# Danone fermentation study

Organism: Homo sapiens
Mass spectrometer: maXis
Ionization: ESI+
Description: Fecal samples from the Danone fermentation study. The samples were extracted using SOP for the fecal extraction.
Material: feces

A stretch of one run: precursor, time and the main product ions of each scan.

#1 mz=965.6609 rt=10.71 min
965.6619: 100
963.6875: 17
963.6432: 12
963.1786: 18
961.6897: 21
961.1585: 18
943.1579: 15
930.6253: 13
851.5627: 9
87.0468: 11

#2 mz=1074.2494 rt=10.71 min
1074.2441: 100
1070.7896: 49
1053.2281: 64
1030.7643: 31
1023.0778: 25
870.0449: 25
589.3772: 29
466.8680: 27
287.1782: 25
237.0044: 25

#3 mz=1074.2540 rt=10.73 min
1074.2572: 100
1071.8042: 20
1070.7465: 19
1054.2435: 22
1053.7269: 15
989.1643: 25
706.5125: 16
175.1332: 16
99.0813: 20
87.0428: 36

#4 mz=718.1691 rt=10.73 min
716.1582: 47
715.8312: 58
715.4762: 100
467.3121: 17
337.0945: 23
233.1742: 18
200.1234: 18
186.1255: 17
117.0925: 23
87.0435: 51

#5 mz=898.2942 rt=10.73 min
896.6660: 52
895.0886: 60
894.6066: 100
815.5852: 51
815.0263: 66
706.8171: 52
559.5240: 80
525.3439: 51
441.3049: 47
175.1329: 49

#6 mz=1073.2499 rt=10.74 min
1073.2566: 49
1071.7285: 25
1053.7181: 42
1053.6565: 29
1053.2319: 55
1052.7266: 64
709.4523: 24
203.1237: 25
117.0918: 47
87.0434: 100

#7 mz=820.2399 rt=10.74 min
820.2338: 100
818.5802: 36
818.2516: 33
817.0680: 41
816.5638: 60
816.0629: 48
706.4803: 26
261.1707: 25
175.1344: 47
87.0455: 43

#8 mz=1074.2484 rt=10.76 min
1074.2568: 100
1071.2709: 87
1053.2166: 85
1052.7188: 46
1052.6765: 54
1024.7153: 38
989.1981: 33
545.3775: 30
87.0431: 60
81.0331: 32

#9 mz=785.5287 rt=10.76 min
783.8712: 100
783.5512: 99
783.1885: 78
782.8351: 74
782.5296: 80
781.8919: 61
781.5327: 57
445.2297: 78
166.1259: 47
124.0829: 45

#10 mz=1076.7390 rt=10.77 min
1076.7335: 100
1074.7511: 10
1074.2498: 16
1073.8329: 3
1073.7520: 18
1073.2506: 17
1048.7599: 3
737.5146: 4
337.1059: 3
203.1281: 4

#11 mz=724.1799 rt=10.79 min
724.1753: 33
709.8197: 17
686.4363: 38
685.4374: 100
621.4186: 15
258.1599: 15
175.1330: 26
99.0788: 14
87.0434: 37
81.0311: 21

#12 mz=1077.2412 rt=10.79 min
1077.2456: 81
1075.7242: 100
1075.2784: 14
1074.7509: 14
1074.2529: 20
1073.7444: 21
1073.2391: 12
1054.2388: 7
1052.7256: 11
229.1462: 6

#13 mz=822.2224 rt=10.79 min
822.2243: 100
820.5544: 48
820.2375: 44
819.9194: 39
819.2421: 19
818.9100: 13
651.9862: 13
200.1228: 27
157.1243: 14
87.0436: 14

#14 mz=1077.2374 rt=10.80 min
1075.7238: 100
1075.2579: 7
1075.1139: 5
1074.7732: 15
1074.2542: 18
1073.7556: 23
1073.2803: 13
1054.7343: 5
1052.7340: 10
87.0433: 8

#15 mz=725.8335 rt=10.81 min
725.8297: 100
724.1827: 6
723.8360: 14
723.5089: 6
723.1647: 7
686.4434: 8
685.4385: 18
117.0899: 5
87.0441: 8
81.0308: 4

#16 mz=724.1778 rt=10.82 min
724.1815: 56
721.4978: 19
686.4384: 34
685.4385: 100
467.3147: 14
409.2649: 22
233.1781: 14
200.1246: 16
117.0903: 42
87.0430: 46

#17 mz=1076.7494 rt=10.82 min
1076.7400: 100
1074.7517: 16
1074.2644: 15
1073.9645: 3
1073.7650: 8
1073.2374: 8
1053.2172: 5
828.5681: 3
341.1923: 4
175.1307: 4

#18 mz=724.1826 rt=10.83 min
724.1749: 46
721.4979: 32
686.4373: 47
685.4329: 100
679.4566: 20
621.4185: 17
496.3326: 19
175.1338: 21
117.0915: 28
87.0426: 18

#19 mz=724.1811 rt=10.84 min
721.5148: 20
686.4519: 26
685.4321: 100
496.3326: 19
447.2851: 22
438.2836: 22
313.1968: 18
233.1703: 19
175.1329: 24
117.0901: 36

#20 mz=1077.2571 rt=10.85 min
1077.2512: 100
1075.7255: 57
1075.2963: 5
1075.2339: 8
1074.7665: 15
1074.2656: 24
1073.7510: 5
1073.2515: 8
900.9891: 5
87.0418: 8

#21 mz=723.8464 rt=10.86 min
723.8423: 100
718.5021: 27
686.4373: 39
685.4313: 98
679.4628: 28
363.9163: 30
305.8740: 28
117.0912: 42
99.0765: 22
87.0447: 23

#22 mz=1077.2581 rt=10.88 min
1077.2537: 100
1075.7355: 34
1075.2606: 9
1074.7637: 10
1074.2646: 17
1073.7469: 7
675.9674: 3
621.4259: 4
563.3547: 3
117.0921: 5

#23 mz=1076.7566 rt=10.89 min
1076.7490: 100
1074.7686: 14
1074.2568: 24
1073.2504: 4
969.6754: 4
853.5880: 4
795.5444: 4
737.5031: 7
505.3489: 4
186.1287: 6

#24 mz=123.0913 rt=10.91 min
123.0902: 100
82.0670: 3

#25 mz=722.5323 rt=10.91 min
685.4305: 100
679.4537: 71
621.4130: 84
563.3749: 76
505.3387: 70
467.8103: 73
447.2884: 82
438.2850: 86
389.2516: 93
87.0421: 69

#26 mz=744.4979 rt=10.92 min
744.4993: 96
742.8373: 26
742.5098: 28
741.5403: 11
740.9499: 11
726.5074: 22
726.1724: 34
725.8297: 66
725.4954: 100
327.2271: 12

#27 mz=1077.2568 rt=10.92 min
1077.2485: 100
1075.7255: 21
1075.5701: 4
1075.2684: 7
1074.7761: 11
1074.2698: 10
1073.7700: 5
795.5384: 7
226.9509: 4
117.0909: 4

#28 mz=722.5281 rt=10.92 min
685.4363: 100
679.4584: 54
447.2934: 75
438.2899: 60
409.2654: 59
389.2513: 56
186.1238: 64
117.0925: 81
87.0449: 54
81.0296: 59

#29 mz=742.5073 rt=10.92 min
742.5042: 88
740.8570: 36
740.5026: 38
739.6930: 40
738.7536: 40
725.8227: 45
337.1045: 94
287.7006: 35
233.1764: 41
87.0427: 100

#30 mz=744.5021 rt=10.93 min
744.4949: 100
742.8384: 23
742.5760: 13
742.4888: 11
726.1682: 31
725.8300: 36
725.4955: 24
563.3751: 10
117.0899: 11
87.0435: 16

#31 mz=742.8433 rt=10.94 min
742.8440: 46
740.5145: 32
739.7200: 26
739.4821: 21
728.8404: 21
725.4910: 100
337.1055: 35
200.1225: 29
117.0926: 23
87.0457: 30

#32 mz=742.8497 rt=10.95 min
742.8447: 100
740.8615: 20
739.8115: 20
739.5212: 19
739.2872: 18
725.8309: 32
725.4905: 23
337.1016: 22
200.1260: 19
87.0447: 23

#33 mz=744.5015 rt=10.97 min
744.5005: 100
742.8497: 28
742.5052: 37
726.4941: 9
726.1779: 22
725.8421: 37
725.4971: 20
337.1028: 11
203.1280: 10
87.0419: 9

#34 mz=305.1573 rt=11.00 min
305.1547: 100
303.1906: 4
303.1407: 6
286.1292: 4
213.2335: 6
212.2401: 10
184.1307: 5
162.0480: 3
113.0690: 6
91.0526: 13

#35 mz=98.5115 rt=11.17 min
97.0099: 25
96.0085: 48
90.9455: 12
88.0165: 3
88.0021: 5
87.0040: 100
81.9587: 4
80.9721: 6
78.0001: 24

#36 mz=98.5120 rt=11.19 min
97.0097: 16
96.1281: 5
96.0093: 100
95.0126: 5
90.9475: 12
88.0055: 3
87.0044: 70
86.0053: 6
80.9749: 3
77.9964: 12

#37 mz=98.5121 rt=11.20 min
97.0085: 17
96.0092: 92
90.9451: 5
89.9397: 6
87.1133: 4
87.0035: 100
86.9276: 3
77.9998: 20

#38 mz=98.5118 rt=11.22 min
97.0111: 26
96.0092: 100
95.0101: 8
90.9852: 7
90.9470: 16
88.9325: 5
88.0057: 17
87.0036: 95

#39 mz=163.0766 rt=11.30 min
163.0737: 67
159.9341: 6
155.9764: 8
139.9492: 10
135.9788: 5
131.9718: 28
117.9718: 9
115.9721: 10
105.0322: 100
80.9431: 10

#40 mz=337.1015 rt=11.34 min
337.1039: 100
331.8456: 1
330.8454: 12
324.8187: 1
317.8970: 1
314.8734: 3
312.8383: 5
290.9041: 1
250.8776: 2
98.9836: 4

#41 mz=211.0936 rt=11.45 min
195.1222: 8
188.9303: 13
187.9192: 7
170.9132: 8
155.0731: 7
150.0598: 8
149.0595: 100
106.0414: 6
105.0353: 15
104.9910: 8

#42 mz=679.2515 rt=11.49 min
634.6929: 9
583.1069: 12
549.3661: 8
518.2280: 11
366.1457: 15
365.3229: 8
365.1335: 100
338.0972: 9
337.1062: 39
169.0479: 8

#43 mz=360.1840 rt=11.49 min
339.2131: 2
338.8663: 3
327.3591: 2
314.8680: 6
272.0399: 3
164.0778: 12
163.0748: 100
163.0350: 2
157.1118: 2
105.0342: 12

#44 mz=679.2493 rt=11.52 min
641.0085: 8
630.9413: 7
603.6689: 9
509.8905: 8
499.7455: 8
366.1335: 19
365.1358: 100
338.1007: 16
337.1009: 54
165.0872: 11

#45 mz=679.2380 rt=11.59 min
632.6859: 12
556.8868: 9
452.8155: 10
366.1404: 48
365.1356: 100
354.8682: 10
337.1010: 69
337.0517: 11
317.0014: 11
183.0323: 11

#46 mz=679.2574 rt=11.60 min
610.1837: 8
605.6464: 7
547.1686: 7
367.0879: 7
366.1441: 25
365.1342: 100
338.1123: 38
337.1021: 63
208.0582: 7
105.0317: 16

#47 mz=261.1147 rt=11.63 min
233.9173: 100
213.9583: 42
202.8948: 80
164.9826: 38
160.9156: 80
154.9388: 62
145.0234: 58
105.0257: 58
101.0518: 49

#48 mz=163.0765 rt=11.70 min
163.0743: 100
153.9612: 6
140.9764: 5
139.9866: 5
139.0290: 6
136.9574: 6
116.9737: 7
112.0095: 6
106.0382: 5
105.0333: 44

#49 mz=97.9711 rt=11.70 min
97.9689: 91
96.0100: 74
87.0041: 100

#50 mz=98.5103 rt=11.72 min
96.0086: 100
88.0040: 44
87.0042: 41

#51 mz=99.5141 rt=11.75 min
96.9994: 45
96.0103: 100
90.9471: 24
87.0035: 79
80.9637: 28

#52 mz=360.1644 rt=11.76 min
343.1709: 2
314.8747: 4
298.8680: 2
296.8042: 2
232.0397: 2
164.0783: 13
163.0757: 100
135.1017: 2
115.0982: 3
105.0336: 21

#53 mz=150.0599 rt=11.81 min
150.0637: 58
128.0170: 5
122.0179: 6
106.0343: 16
105.0343: 100
104.0068: 7

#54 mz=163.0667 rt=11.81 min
137.9882: 8
135.9502: 7
118.9015: 6
116.9670: 5
110.9729: 7
105.0324: 100

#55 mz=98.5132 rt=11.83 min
96.0098: 100
90.9463: 31
87.0039: 69
86.0075: 29
80.9619: 28

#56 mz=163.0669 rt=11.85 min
145.9283: 7
139.9836: 8
117.9843: 14
105.0346: 100
91.0519: 9

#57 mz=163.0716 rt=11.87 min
163.0739: 100
143.9592: 6
141.9740: 4
139.9849: 9
132.9645: 5
118.9643: 8
105.0337: 56

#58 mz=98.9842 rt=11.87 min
98.9836: 100
96.0073: 15

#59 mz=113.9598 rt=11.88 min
113.9629: 100
108.9582: 26
108.9226: 6
100.9410: 6
90.9484: 62
85.0656: 6

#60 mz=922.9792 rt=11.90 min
790.9992: 19
789.9880: 100
677.9721: 54
565.9639: 35
545.9609: 17
453.9438: 21
321.9290: 38
247.9307: 37
246.9231: 17
245.9338: 20

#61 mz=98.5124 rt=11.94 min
96.0080: 100
90.9478: 18
88.9520: 9
87.0049: 96

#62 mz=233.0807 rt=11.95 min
233.0771: 100
215.0275: 11
211.9415: 8
210.9349: 7
209.9455: 8
208.9717: 8
179.0049: 7
170.9155: 7
113.9643: 8
105.0325: 19

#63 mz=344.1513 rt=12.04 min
321.3900: 2
295.8790: 3
294.8631: 3
286.0562: 3
280.8695: 3
241.1311: 2
164.0791: 13
163.0741: 100
149.0580: 2
105.0337: 22

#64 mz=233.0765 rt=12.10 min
233.0776: 100
219.9415: 8
215.0170: 20
211.9448: 5
209.9502: 8
197.9443: 7
192.9333: 6
179.0022: 4
172.9594: 5
105.0303: 12

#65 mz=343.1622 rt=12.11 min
340.8997: 3
318.8647: 3
312.9038: 2
283.0223: 2
265.0248: 2
238.8392: 2
164.0772: 10
163.0758: 100
163.0387: 3
105.0328: 38

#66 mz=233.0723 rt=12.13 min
233.0753: 100
219.9577: 13
215.0147: 8
211.7704: 10
210.9321: 8
209.0656: 16
185.0161: 8
179.0023: 13
170.9053: 12
105.0350: 15

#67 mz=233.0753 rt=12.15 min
233.0766: 100
209.0612: 8
197.1577: 5
197.0057: 10
178.9801: 7
170.9120: 7
161.9190: 6
160.9975: 6
144.9161: 7
105.0349: 37

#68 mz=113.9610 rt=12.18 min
113.9631: 100
108.9612: 20
100.9451: 10
91.9512: 10
90.9484: 97
89.9407: 7

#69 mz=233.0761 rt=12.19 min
233.0775: 100
215.0196: 4
210.0679: 4
209.0676: 4
194.9536: 4
193.9295: 5
179.0004: 3
160.9972: 3
111.9687: 3
105.0334: 21

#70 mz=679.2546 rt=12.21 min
619.6684: 4
615.0264: 5
543.8683: 4
429.2737: 4
366.2547: 5
366.1400: 22
365.1353: 100
338.1072: 15
337.1023: 65
149.0595: 4

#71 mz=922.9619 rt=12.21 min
790.9927: 19
789.9895: 100
678.9758: 14
677.9747: 50
675.9706: 13
565.9700: 34
341.9380: 13
321.9295: 41
247.9332: 22
229.9212: 16

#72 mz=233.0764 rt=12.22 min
233.0777: 100
218.0587: 5
209.0666: 18
179.0007: 4
152.9004: 5
145.1428: 5
123.0430: 5
106.0361: 5
105.0409: 5
95.0799: 5

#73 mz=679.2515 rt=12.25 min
637.7882: 6
599.4814: 4
489.7413: 4
366.1407: 38
366.1028: 5
365.1358: 100
338.1048: 7
337.1017: 56
149.0617: 6
105.0337: 4

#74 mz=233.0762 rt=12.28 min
233.0791: 100
215.0248: 13
211.9381: 11
209.0620: 14
208.9161: 9
207.0433: 8
163.0053: 10
162.9739: 9
106.0369: 11
105.0338: 16

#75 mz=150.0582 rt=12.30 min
131.9998: 7
128.0163: 7
106.0377: 35
105.0330: 100
77.0359: 15

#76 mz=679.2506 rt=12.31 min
565.2369: 4
467.0213: 4
444.8084: 5
366.1415: 24
365.1378: 100
339.1062: 4
338.1150: 11
338.0836: 7
337.1015: 60
336.1514: 4

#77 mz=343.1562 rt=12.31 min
320.3985: 3
239.0057: 3
220.9227: 3
176.9337: 3
164.0780: 11
163.0744: 100
162.1461: 2
149.0605: 3
106.0353: 2
105.0320: 25

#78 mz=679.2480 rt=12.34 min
582.1375: 3
445.3553: 3
367.1398: 5
366.1404: 21
365.1345: 100
338.1073: 6
337.1041: 62
244.0955: 3
168.0636: 3
149.0589: 3

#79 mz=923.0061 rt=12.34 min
923.0131: 100
789.9865: 48
678.9788: 12
677.9781: 28
565.9612: 22
453.9556: 8
433.9465: 6
321.9259: 12
256.9688: 7
245.9368: 5

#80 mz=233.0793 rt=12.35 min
233.0775: 100
215.0183: 15
211.9355: 13
210.9326: 9
207.0229: 7
197.0146: 21
186.0038: 8
170.9769: 7
158.1162: 8
105.0337: 30

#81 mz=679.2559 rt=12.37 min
589.9414: 4
366.1390: 12
365.1359: 100
362.9350: 4
352.7796: 4
338.1093: 15
338.0480: 4
337.1029: 44
235.8040: 6
185.0912: 5

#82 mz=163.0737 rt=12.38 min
163.0746: 100
159.9687: 4
127.0285: 4
117.9787: 13
106.0342: 5
105.0308: 33
77.0383: 6

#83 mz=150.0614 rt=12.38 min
150.0626: 38
126.9706: 10
105.0327: 100
78.9447: 7

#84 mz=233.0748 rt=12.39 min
233.0786: 100
221.0735: 5
215.0284: 9
201.0209: 6
197.9308: 6
190.8770: 6
188.9346: 9
154.9378: 6
117.0570: 6
105.0333: 13

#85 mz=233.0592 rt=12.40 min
217.9825: 44
217.1121: 42
211.9395: 86
211.0629: 43
209.0809: 62
191.0222: 54
179.0002: 57
178.9470: 47
105.0328: 100
99.9866: 44

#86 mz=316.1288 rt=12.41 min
150.0627: 12
149.0596: 100
105.0334: 11

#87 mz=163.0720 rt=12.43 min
163.0750: 100
139.9772: 6
137.0112: 8
126.0454: 6
119.9750: 6
117.9819: 8
105.0323: 49
95.0478: 6
91.0545: 7
84.9577: 11

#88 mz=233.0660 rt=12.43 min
218.0689: 34
215.0144: 31
210.9341: 18
210.0614: 22
209.0558: 29
168.9568: 18
163.0719: 26
153.9499: 23
114.9604: 18
105.0348: 100

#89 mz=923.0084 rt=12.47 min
923.0119: 100
789.9894: 47
677.9727: 34
565.9640: 15
453.9511: 18
433.9462: 10
321.9279: 17
319.9330: 9
250.9163: 9
247.9320: 18

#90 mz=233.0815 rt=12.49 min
233.0780: 100
218.0635: 10
217.1026: 6
215.0158: 8
214.9731: 8
211.9422: 7
211.9098: 7
209.0684: 13
131.9715: 6
121.0672: 7

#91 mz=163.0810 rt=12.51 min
149.0161: 15
139.0420: 19
135.9450: 8
134.9846: 8
119.0493: 10
115.9645: 15
107.0071: 7
106.0382: 24
105.0328: 100
101.0916: 12

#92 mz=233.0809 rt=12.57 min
233.0782: 100
215.0222: 9
208.9485: 7
201.9206: 4
197.0129: 11
191.9421: 8
188.9192: 5
187.0324: 7
172.9510: 5
105.0332: 18

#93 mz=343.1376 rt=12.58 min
324.9407: 2
321.0094: 2
283.8181: 3
280.1350: 2
249.0315: 2
164.0777: 11
163.0748: 100
163.0479: 3
149.0562: 6
105.0327: 31

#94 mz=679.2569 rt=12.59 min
536.7483: 4
522.4825: 3
482.7713: 3
367.1377: 7
366.1386: 33
365.1344: 100
364.2380: 4
339.0833: 4
338.1007: 10
337.1053: 66

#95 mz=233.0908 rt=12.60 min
230.0667: 23
229.9133: 22
220.7847: 27
216.0213: 36
215.0218: 34
203.8741: 20
186.9302: 22
170.9129: 35
168.9288: 26
105.0310: 100

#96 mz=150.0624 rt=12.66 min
150.0620: 40
146.0204: 3
140.9428: 5
132.0025: 14
127.0338: 4
105.0336: 100
88.0132: 4
80.9941: 5
77.0365: 4

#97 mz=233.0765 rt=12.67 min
233.0777: 100
215.0155: 14
197.0240: 7
191.9420: 7
179.0027: 8
132.9801: 7
115.0232: 8
106.0378: 8
105.0333: 10
95.0523: 11

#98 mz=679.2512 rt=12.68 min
610.0425: 4
499.9274: 3
405.7141: 4
367.1017: 3
366.1635: 3
366.1310: 5
365.1346: 100
365.0687: 4
338.1089: 17
337.1027: 65

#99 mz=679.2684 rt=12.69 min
638.0720: 5
380.8515: 5
367.1286: 5
366.1389: 27
365.1363: 100
364.1186: 5
338.1080: 15
337.1018: 62
337.0482: 5
171.1048: 5

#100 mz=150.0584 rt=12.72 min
150.0603: 39
146.9771: 4
146.0329: 4
132.0052: 4
128.0188: 4
106.0361: 8
105.0323: 100
105.0092: 4
95.0476: 4
